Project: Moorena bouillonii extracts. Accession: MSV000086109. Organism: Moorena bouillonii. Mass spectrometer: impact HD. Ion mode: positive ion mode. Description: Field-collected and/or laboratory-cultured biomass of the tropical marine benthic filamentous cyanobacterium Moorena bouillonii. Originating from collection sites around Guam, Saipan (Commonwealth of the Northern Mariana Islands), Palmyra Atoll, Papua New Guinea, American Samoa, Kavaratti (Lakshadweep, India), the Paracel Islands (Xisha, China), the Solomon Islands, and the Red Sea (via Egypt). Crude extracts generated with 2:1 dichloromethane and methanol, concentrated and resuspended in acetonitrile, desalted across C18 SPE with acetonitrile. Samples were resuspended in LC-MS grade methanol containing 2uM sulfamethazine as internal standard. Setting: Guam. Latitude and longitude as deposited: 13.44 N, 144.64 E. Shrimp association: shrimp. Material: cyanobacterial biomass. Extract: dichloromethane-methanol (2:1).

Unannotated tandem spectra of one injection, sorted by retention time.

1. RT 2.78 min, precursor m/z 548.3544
306.193 8
348.208 4
400.276 4
428.272 39
429.276 12
460.299 16
461.303 5
516.327 32
517.330 10
548.354 100

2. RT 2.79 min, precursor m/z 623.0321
331.944 11
393.963 16
413.971 12
415.967 12
455.983 16
475.989 17
477.986 31
540.004 86
558.015 27
623.031 100

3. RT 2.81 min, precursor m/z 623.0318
393.965 20
413.971 14
415.967 13
455.984 18
475.991 20
477.985 37
540.004 90
541.007 10
558.015 29
623.032 100

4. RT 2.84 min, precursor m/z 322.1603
81.038 60
93.039 59
95.056 100
105.042 39
109.073 69
119.058 41
136.051 53
168.081 50
171.072 36
251.141 38

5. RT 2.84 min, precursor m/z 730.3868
164.085 33
192.084 27
220.080 23
244.082 26
262.094 50
322.118 79
449.224 100
450.228 27
576.327 54
577.330 22

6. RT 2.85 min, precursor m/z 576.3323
164.086 43
192.084 58
244.081 47
262.094 82
294.121 32
322.117 50
347.186 42
449.223 61
516.328 100
517.329 35

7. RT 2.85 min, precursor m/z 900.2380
804.241 72
805.240 29
806.236 31
807.244 18
840.210 14
864.262 57
865.268 18
866.268 17
867.257 11
900.235 100

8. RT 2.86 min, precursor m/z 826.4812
142.062 37
199.126 26
270.194 33
359.134 27
383.283 100
384.286 28
444.190 69
445.194 18
557.278 33
826.480 19

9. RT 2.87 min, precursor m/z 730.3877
164.085 36
220.081 30
244.083 26
262.094 52
294.124 22
322.118 75
449.224 100
450.227 24
576.328 57
577.331 25

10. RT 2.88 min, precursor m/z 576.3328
128.081 27
156.078 22
164.086 73
244.081 66
262.092 100
294.120 28
322.118 87
446.287 43
449.220 48
516.330 82

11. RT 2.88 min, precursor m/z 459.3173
136.051 24
168.081 48
169.083 9
185.108 31
319.188 12
321.205 17
322.209 6
323.227 9
345.206 16
457.299 100

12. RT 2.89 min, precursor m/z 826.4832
142.062 39
199.126 46
270.194 32
359.135 39
383.283 100
384.288 24
444.192 72
445.192 23
557.278 49
826.481 21

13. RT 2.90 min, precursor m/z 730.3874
164.085 81
192.082 29
244.081 29
262.093 56
290.127 60
322.119 89
449.224 100
450.229 29
576.325 40
577.331 30

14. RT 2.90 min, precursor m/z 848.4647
469.299 2
523.240 1
579.262 6
580.262 3
597.280 1
694.326 10
695.320 5
696.326 1
846.439 1
848.464 100

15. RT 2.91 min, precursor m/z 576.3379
136.057 22
164.087 76
245.088 22
262.096 28
322.119 38
446.279 54
452.129 30
516.326 100
517.328 35
574.365 27

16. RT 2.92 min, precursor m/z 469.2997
111.016 1
156.079 1
308.163 1
331.190 21
332.193 5
345.213 1
398.239 1
399.243 1
400.247 1
469.299 100

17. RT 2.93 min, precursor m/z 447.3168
136.051 64
137.054 7
153.079 17
168.081 100
169.083 10
185.109 55
186.112 7
277.177 3
309.206 50
310.209 10

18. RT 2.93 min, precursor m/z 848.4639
359.139 1
427.162 1
469.300 3
470.302 1
579.260 4
580.264 2
694.326 15
695.330 7
696.327 3
848.464 100

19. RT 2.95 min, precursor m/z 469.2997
151.013 3
208.062 2
226.072 1
308.165 3
331.191 15
332.192 4
345.206 8
346.213 1
394.198 2
469.299 100

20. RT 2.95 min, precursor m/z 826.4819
156.079 17
199.126 100
270.193 19
359.134 27
383.283 30
430.174 27
444.191 22
468.339 23
557.278 37
826.476 17

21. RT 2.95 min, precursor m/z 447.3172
136.051 62
137.055 6
153.080 15
168.081 100
169.084 11
185.109 57
186.113 6
309.206 32
310.208 8
323.223 19

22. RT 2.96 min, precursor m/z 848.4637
469.300 3
470.168 1
579.261 3
580.261 1
581.257 1
597.264 1
694.328 14
695.333 6
696.324 2
848.465 100

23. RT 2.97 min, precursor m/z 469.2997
151.013 2
208.062 6
226.074 3
308.164 4
331.189 8
332.191 2
345.206 18
346.211 5
396.204 2
469.300 100

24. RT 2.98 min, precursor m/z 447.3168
136.051 59
137.055 6
153.080 16
168.081 100
169.084 13
185.109 61
186.111 8
309.208 20
323.224 30
324.226 6

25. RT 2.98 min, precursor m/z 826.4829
156.079 17
199.126 100
200.130 14
270.193 18
359.136 23
430.175 27
468.339 17
557.278 34
558.280 14
826.482 17

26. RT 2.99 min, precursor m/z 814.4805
116.044 53
156.079 100
213.142 47
270.194 87
359.135 68
371.283 83
430.174 77
444.191 79
571.294 43
814.481 35

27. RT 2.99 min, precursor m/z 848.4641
469.302 5
470.302 3
483.314 1
579.261 4
580.258 1
694.325 20
695.331 7
696.334 3
846.458 1
848.464 100

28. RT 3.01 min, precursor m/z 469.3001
151.014 4
208.062 8
226.072 5
308.165 6
331.191 8
345.206 17
346.211 4
378.194 3
434.180 2
469.299 100

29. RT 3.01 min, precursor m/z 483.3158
283.251 2
343.190 7
344.194 2
345.203 1
347.222 13
348.225 3
372.244 1
382.242 1
481.299 3
483.315 100

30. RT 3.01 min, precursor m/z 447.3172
136.051 54
153.080 15
168.081 100
169.084 13
185.109 52
186.112 9
309.206 20
323.223 28
324.226 8
374.258 27

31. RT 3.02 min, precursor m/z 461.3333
136.051 52
137.054 6
153.079 13
168.081 100
169.084 12
185.109 66
186.111 7
321.207 20
325.238 43
326.242 9

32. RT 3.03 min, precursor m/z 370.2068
93.040 38
98.031 82
107.057 70
109.074 31
116.044 100
121.075 100
135.092 54
161.111 20
163.126 18
370.205 47

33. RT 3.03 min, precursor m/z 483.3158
283.252 2
343.190 8
344.192 2
345.202 1
347.222 11
348.226 2
372.242 1
398.240 1
481.301 3
483.315 100

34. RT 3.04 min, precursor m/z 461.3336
136.051 51
153.079 13
168.081 100
169.084 12
185.109 67
186.113 8
321.207 23
322.210 6
325.238 35
326.242 7

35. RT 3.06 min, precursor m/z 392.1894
120.015 3
138.028 3
149.000 7
225.027 5
226.028 5
227.023 3
356.228 9
357.227 3
358.224 4
392.189 100

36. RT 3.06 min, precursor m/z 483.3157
283.252 1
284.253 1
343.190 8
344.195 2
345.205 1
347.222 13
348.226 3
372.243 1
481.298 4
483.316 100

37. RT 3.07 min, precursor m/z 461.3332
136.051 54
153.079 15
168.081 100
169.084 10
185.109 67
186.112 9
321.207 18
322.209 5
325.238 41
326.241 8

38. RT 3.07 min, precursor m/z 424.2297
120.075 16
320.249 15
356.227 100
357.230 24
358.225 28
370.243 33
371.246 9
372.241 10
392.203 11
394.202 8

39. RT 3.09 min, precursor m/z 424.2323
120.075 17
320.249 14
356.227 100
357.230 24
358.225 28
370.243 35
371.247 7
372.241 9
388.255 7
392.204 11

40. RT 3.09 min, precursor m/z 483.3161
283.253 3
303.182 1
343.190 9
344.194 2
345.204 1
347.222 13
348.226 2
481.299 4
483.316 100

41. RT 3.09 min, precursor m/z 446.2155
168.081 4
374.259 74
375.262 14
394.190 5
410.237 100
411.240 22
412.236 31

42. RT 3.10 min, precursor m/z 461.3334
136.051 51
137.054 6
153.080 13
168.081 100
169.084 11
185.109 59
186.114 6
321.207 21
325.238 35
326.242 7

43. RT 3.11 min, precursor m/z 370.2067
93.040 35
95.056 18
98.031 100
105.041 42
107.057 71
109.073 35
116.043 97
121.075 97
135.092 43
370.207 45

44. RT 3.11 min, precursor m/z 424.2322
120.075 17
320.249 13
356.227 100
357.230 24
358.224 28
370.243 35
371.247 7
372.242 9
392.203 12
394.201 7

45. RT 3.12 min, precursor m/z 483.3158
153.032 2
283.249 1
303.185 1
343.191 8
344.197 1
345.204 2
347.223 15
348.224 4
481.300 8
483.315 100

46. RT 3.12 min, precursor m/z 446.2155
136.050 6
168.080 9
185.109 4
374.259 70
375.263 14
394.191 11
410.237 100
411.240 22
412.233 29
413.235 4

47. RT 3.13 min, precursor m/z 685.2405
559.323 88
560.327 27
603.313 73
604.317 25
621.238 99
622.243 32
623.239 100
624.241 33
639.249 44
641.248 40

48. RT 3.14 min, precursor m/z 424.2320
120.075 16
320.249 14
356.227 100
357.230 25
358.225 30
370.243 36
371.246 8
372.242 11
392.203 11
394.203 8

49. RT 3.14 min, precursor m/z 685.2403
559.323 90
560.326 32
603.314 79
604.316 26
621.239 100
622.243 32
623.238 92
624.242 34
639.252 48
641.249 41

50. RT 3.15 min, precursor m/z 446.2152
168.081 3
374.258 70
375.262 15
394.188 5
410.237 100
411.241 24
412.234 31

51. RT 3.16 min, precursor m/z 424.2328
88.044 6
120.076 16
320.249 12
356.227 100
357.230 21
358.225 28
370.243 33
371.247 8
372.240 9
392.205 10

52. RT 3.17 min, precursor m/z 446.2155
168.080 4
185.110 3
374.260 59
375.261 14
394.188 3
410.236 100
411.239 22
412.234 32
413.235 4

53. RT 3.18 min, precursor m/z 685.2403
415.204 22
559.324 73
560.327 24
603.314 62
621.240 100
622.242 28
623.239 93
624.241 32
639.251 42
641.249 42

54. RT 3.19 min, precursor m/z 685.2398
415.202 24
559.324 90
560.326 30
603.313 76
621.240 100
622.242 38
623.238 90
624.241 26
639.251 46
641.249 42

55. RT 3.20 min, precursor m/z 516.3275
153.029 2
276.184 2
370.262 3
388.239 65
389.242 17
390.246 3
428.272 2
446.287 3
516.328 100

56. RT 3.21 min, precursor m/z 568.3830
161.074 33
178.103 100
179.087 11
179.106 12
266.162 49
356.250 18
444.306 46
445.309 17
476.333 53
477.336 19

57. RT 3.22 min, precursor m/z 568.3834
161.074 32
178.102 100
179.105 13
249.135 11
266.162 49
356.250 19
444.306 47
445.310 17
476.333 53
477.337 17

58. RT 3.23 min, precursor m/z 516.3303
276.181 5
388.239 100
389.242 22
390.246 3
516.330 47

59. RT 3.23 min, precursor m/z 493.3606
113.032 100
114.036 9
164.086 13
236.185 12
254.198 33
316.218 14
334.230 13
363.293 8
381.303 42
382.306 11

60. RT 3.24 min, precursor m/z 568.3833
161.074 32
178.103 100
179.088 11
179.105 13
266.162 48
356.250 17
444.306 43
445.309 14
476.333 50
477.336 16

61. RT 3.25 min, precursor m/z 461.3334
136.051 51
137.055 5
153.080 14
168.081 100
169.084 10
185.109 64
186.112 9
323.223 59
324.226 14

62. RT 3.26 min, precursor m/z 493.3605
100.083 9
113.032 100
114.036 8
236.186 11
254.197 31
316.217 14
334.228 13
363.293 6
381.304 36
382.308 10

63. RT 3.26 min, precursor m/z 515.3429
276.181 5
388.239 100
389.243 23
390.246 3
428.273 6
515.343 40

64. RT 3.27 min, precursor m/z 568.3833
161.074 33
178.103 100
179.088 13
179.104 14
266.162 44
356.250 17
444.306 38
445.309 12
476.333 40
477.336 13

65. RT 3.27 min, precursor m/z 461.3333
136.051 52
137.055 5
153.080 14
168.081 100
169.084 11
185.109 64
186.112 8
323.223 56
324.226 13

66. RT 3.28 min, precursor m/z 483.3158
343.190 1
345.206 21
346.209 5
481.300 2
483.316 100

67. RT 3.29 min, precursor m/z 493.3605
113.032 100
147.057 18
164.086 37
236.185 12
254.197 31
316.217 13
334.227 13
342.234 10
381.304 35
462.318 8

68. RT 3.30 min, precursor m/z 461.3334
136.051 55
137.055 5
153.080 14
168.081 100
169.084 11
185.109 62
186.112 7
323.223 47
324.226 11

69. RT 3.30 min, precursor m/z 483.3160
343.191 1
345.206 20
346.210 4
481.300 4
483.315 100

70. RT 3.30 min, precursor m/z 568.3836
161.074 30
178.102 100
179.088 12
179.105 13
266.162 48
356.250 17
444.305 43
445.309 14
476.333 47
477.336 16

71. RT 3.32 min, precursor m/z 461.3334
136.051 52
137.055 6
153.079 13
168.081 100
169.084 11
185.109 63
186.112 8
323.223 51
324.226 11

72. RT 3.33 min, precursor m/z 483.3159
263.033 1
319.100 1
343.190 1
345.206 20
346.209 4
375.165 2
408.223 1
410.219 1
481.301 2
483.316 100

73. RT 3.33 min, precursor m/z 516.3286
276.181 4
306.193 24
307.197 5
388.239 100
389.244 22
391.241 4
396.245 16
428.272 74
429.275 21
516.328 70

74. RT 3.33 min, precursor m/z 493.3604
113.032 100
147.057 60
164.085 100
236.186 14
254.197 28
316.216 17
342.233 24
381.305 34
430.289 19
462.318 20

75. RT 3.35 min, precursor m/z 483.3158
319.099 2
345.206 21
346.209 5
375.166 3
408.221 5
409.224 2
410.220 3
446.197 2
481.298 3
483.315 100

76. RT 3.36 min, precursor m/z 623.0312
393.965 17
413.971 11
415.967 11
455.983 15
475.990 17
477.985 34
540.004 83
541.007 10
558.016 30
623.032 100

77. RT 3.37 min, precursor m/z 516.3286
306.193 32
307.196 7
388.239 13
396.244 24
397.248 5
428.271 100
429.274 31
430.276 5
480.244 10
516.327 82

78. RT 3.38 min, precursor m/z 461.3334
136.051 57
168.081 100
185.109 58
323.223 45
354.211 50
390.189 78
391.191 29
392.186 90
394.189 33
406.202 30

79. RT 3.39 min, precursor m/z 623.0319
393.963 19
413.970 11
415.966 10
455.983 15
475.990 16
477.984 30
540.004 80
541.007 9
558.015 24
623.031 100

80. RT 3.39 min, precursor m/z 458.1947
120.075 28
136.051 18
168.081 31
185.110 23
354.211 46
390.190 100
391.191 27
392.187 63
404.205 33
426.166 20

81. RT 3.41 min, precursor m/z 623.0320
393.964 17
413.972 10
415.966 9
455.983 14
475.990 15
477.986 28
540.004 78
541.006 10
558.015 24
623.031 100

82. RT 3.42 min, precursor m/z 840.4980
156.079 47
213.143 25
270.193 33
359.134 25
397.299 100
398.302 26
444.190 65
445.192 18
571.293 39
840.497 25

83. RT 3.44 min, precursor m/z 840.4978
156.080 44
213.143 26
270.193 31
359.135 26
397.300 100
398.303 26
444.191 69
445.194 21
571.294 41
840.498 25

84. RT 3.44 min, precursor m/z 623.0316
393.963 18
413.971 12
415.967 12
455.982 16
475.990 21
477.986 33
540.004 86
541.007 10
558.016 27
623.032 100

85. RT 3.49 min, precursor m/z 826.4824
116.044 23
270.194 48
271.197 8
331.138 11
359.135 41
360.138 10
444.191 100
445.194 29
557.278 17
826.481 11

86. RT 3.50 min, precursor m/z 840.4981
156.080 48
213.143 26
270.193 35
359.134 31
397.299 100
398.303 26
444.190 71
445.194 20
571.294 39
840.498 23

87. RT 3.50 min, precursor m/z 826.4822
116.044 25
270.193 49
271.197 9
331.138 13
359.135 40
360.137 9
444.190 100
445.194 27
557.278 17
826.482 10

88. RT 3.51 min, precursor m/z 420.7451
100.083 100
116.044 32
121.038 19
137.108 17
182.044 42
243.155 22
270.193 22
331.139 38
359.134 20
397.298 26

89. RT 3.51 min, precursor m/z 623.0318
331.944 10
393.963 19
413.971 13
415.968 12
455.984 19
475.990 18
477.985 34
540.004 90
558.015 31
623.032 100

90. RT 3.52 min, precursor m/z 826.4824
116.044 27
270.193 48
271.197 9
331.139 14
359.134 43
360.137 10
444.191 100
445.194 26
557.277 16
826.480 10

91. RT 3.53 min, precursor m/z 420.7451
100.083 100
116.044 35
121.038 22
137.108 20
182.043 45
243.155 22
270.193 21
331.138 30
359.133 26
397.299 24

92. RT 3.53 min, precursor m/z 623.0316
331.945 10
393.964 16
413.972 10
415.965 9
455.982 15
475.989 17
477.986 28
540.004 77
558.015 24
623.032 100

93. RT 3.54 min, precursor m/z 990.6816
483.316 14
484.321 4
530.344 100
531.347 30
532.350 6

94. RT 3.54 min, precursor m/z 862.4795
412.162 1
444.191 2
483.317 1
530.344 6
531.345 3
593.277 8
594.280 2
708.344 7
709.344 3
862.481 100

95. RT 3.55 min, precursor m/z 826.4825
116.044 27
182.044 9
270.193 47
331.139 15
359.135 43
360.138 10
444.190 100
445.194 28
557.277 15
826.481 9

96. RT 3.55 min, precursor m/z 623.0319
331.946 10
393.964 18
413.971 12
415.966 11
455.984 16
475.989 17
477.986 34
540.004 84
558.016 27
623.031 100

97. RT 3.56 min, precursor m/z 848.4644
551.269 1
597.279 1
694.327 19
695.331 7
696.328 3
697.329 1
848.464 100

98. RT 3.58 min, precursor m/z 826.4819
116.044 28
270.194 48
271.197 9
331.138 14
359.134 44
360.138 9
444.191 100
445.194 26
557.279 13
826.482 8

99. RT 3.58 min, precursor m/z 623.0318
393.963 18
413.972 10
415.968 11
455.983 16
475.990 18
477.986 33
540.005 84
541.006 10
558.015 25
623.032 100

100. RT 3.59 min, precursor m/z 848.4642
126.065 2
198.041 3
355.269 1
575.085 1
597.269 2
694.327 19
695.328 7
696.330 3
788.220 2
848.464 100

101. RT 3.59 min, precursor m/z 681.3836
251.112 2
279.146 3
425.210 17
426.214 4
439.223 1
507.291 6
508.295 2
605.275 2
606.278 1
681.383 100

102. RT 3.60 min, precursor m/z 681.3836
251.111 3
279.145 3
425.210 18
426.212 4
427.216 1
439.224 1
507.290 6
508.292 2
605.280 1
681.383 100

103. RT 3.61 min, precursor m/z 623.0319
331.945 10
393.964 18
413.970 11
415.967 11
455.983 16
475.990 19
477.986 30
540.004 82
558.016 27
623.031 100

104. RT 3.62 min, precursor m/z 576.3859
306.193 7
348.208 3
416.307 3
428.272 33
429.275 8
460.299 15
461.303 5
544.359 25
545.362 8
576.385 100

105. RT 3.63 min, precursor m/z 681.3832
251.112 2
279.145 3
425.210 16
426.214 4
427.213 1
439.228 1
507.290 5
508.295 2
681.383 100

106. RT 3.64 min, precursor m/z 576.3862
306.193 6
400.275 2
416.309 3
428.272 33
429.276 10
460.299 15
461.302 5
544.359 27
545.362 9
576.386 100

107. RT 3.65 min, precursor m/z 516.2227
195.045 49
272.186 9
308.165 26
412.241 10
444.266 13
448.219 27
450.217 10
480.245 100
481.248 27
482.242 30

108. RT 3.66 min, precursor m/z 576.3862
306.193 6
400.276 3
416.308 3
428.272 33
429.276 10
460.299 15
461.303 4
544.359 27
545.362 9
576.386 100

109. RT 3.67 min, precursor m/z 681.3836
251.111 3
279.144 3
425.209 19
426.214 4
427.217 1
507.289 6
508.292 2
681.383 100

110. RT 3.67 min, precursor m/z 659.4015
99.015 30
111.016 42
115.048 39
143.047 100
147.093 18
161.111 23
193.104 22
207.121 19
221.137 29
657.293 27

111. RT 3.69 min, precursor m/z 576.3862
306.193 7
400.277 3
416.307 3
428.272 34
429.276 9
460.300 16
461.303 5
544.359 27
545.363 10
576.386 100

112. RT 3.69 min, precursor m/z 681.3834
251.111 3
279.144 2
425.209 16
426.212 4
427.212 1
507.291 5
508.293 2
681.383 100

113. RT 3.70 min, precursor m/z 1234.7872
576.386 100
577.389 33
578.393 6
681.383 21
682.386 8

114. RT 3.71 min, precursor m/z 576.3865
306.194 8
348.206 3
416.308 3
428.272 37
429.276 11
460.299 17
461.304 5
544.359 27
545.362 10
576.386 100

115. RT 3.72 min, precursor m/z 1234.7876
576.386 100
577.389 33
578.392 7
681.383 24
682.388 9

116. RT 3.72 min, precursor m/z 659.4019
99.015 35
111.016 41
115.048 35
143.047 100
161.110 20
193.104 20
221.137 31
225.131 21
257.160 22
657.292 31

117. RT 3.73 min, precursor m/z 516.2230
195.044 50
272.186 9
308.164 30
309.167 5
310.161 7
444.267 8
480.245 100
481.248 28
482.243 32
483.247 6

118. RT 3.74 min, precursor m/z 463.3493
136.051 54
140.047 12
153.079 15
158.060 10
168.081 100
169.084 10
185.109 74
186.112 9
323.223 27
325.239 35
